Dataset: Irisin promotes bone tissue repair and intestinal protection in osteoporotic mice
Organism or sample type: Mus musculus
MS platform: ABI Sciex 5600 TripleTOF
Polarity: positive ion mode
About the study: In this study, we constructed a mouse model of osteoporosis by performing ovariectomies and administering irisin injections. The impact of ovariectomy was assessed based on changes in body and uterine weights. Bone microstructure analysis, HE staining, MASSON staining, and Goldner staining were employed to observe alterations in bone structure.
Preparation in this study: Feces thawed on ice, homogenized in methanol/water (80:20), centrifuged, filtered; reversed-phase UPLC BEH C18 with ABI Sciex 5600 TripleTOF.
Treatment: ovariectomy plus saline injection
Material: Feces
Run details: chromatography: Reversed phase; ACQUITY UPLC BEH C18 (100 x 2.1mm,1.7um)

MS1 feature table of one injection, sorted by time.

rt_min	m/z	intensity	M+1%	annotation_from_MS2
9.97	124.0871	3.5e7	-	C6H10N3+
10.00	142.1591	9.0e7	-	C9H20N+
10.04	128.1434	1.2e8	-	C8H18N+
10.04	153.1387	5.5e7	-	C9H17N2+
10.05	142.1592	9.3e7	-	C9H20N+
10.05	112.1123	1.4e7	-
10.07	124.0871	2.5e7	-	C6H10N3+
10.12	142.1591	1.0e8	-	C9H20N+
10.13	124.0871	4.6e7	-
10.15	100.1124	3.7e8	-	C6H14N+
10.16	153.1387	5.8e7	-	C9H17N2+
10.18	84.0814	5.0e7	-
10.18	124.0871	2.6e7	-
10.20	98.0969	8.9e7	-
10.21	128.1434	1.4e8	-	C8H18N+
10.22	142.1591	1.1e8	-	C9H20N+
10.25	100.1124	4.0e8	-	C6H14N+
10.25	153.1387	6.4e7	-	C9H17N2+
10.25	84.0813	5.7e7	-
10.26	128.1434	1.5e8	-	C8H18N+
10.26	142.1591	1.1e8	-	C9H20N+
10.32	84.0813	5.9e7	-
10.38	100.1124	4.1e8	-	C6H14N+
10.38	98.0969	9.6e7	-
10.38	84.0450	2.0e7	5
10.46	142.1591	1.2e8	-	C9H20N+
10.47	100.1124	4.4e8	-	C6H14N+
10.49	124.0871	7.7e7	6
10.51	128.1434	1.6e8	-	C8H18N+
10.51	98.0969	1.1e8	-
10.51	153.1387	7.3e7	10	C9H17N2+
10.51	84.0814	6.6e7	-
10.51	99.0922	4.9e7	-
10.51	112.1123	1.9e7	-	C7H14N+
10.51	140.1435	1.3e7	-	C9H18N+
10.57	124.0871	1.1e8	-
10.57	99.0923	3.7e7	-
10.60	153.1387	7.2e7	-	C9H17N2+
10.61	84.0814	4.9e7	-
10.62	100.1124	4.7e8	-	C6H14N+
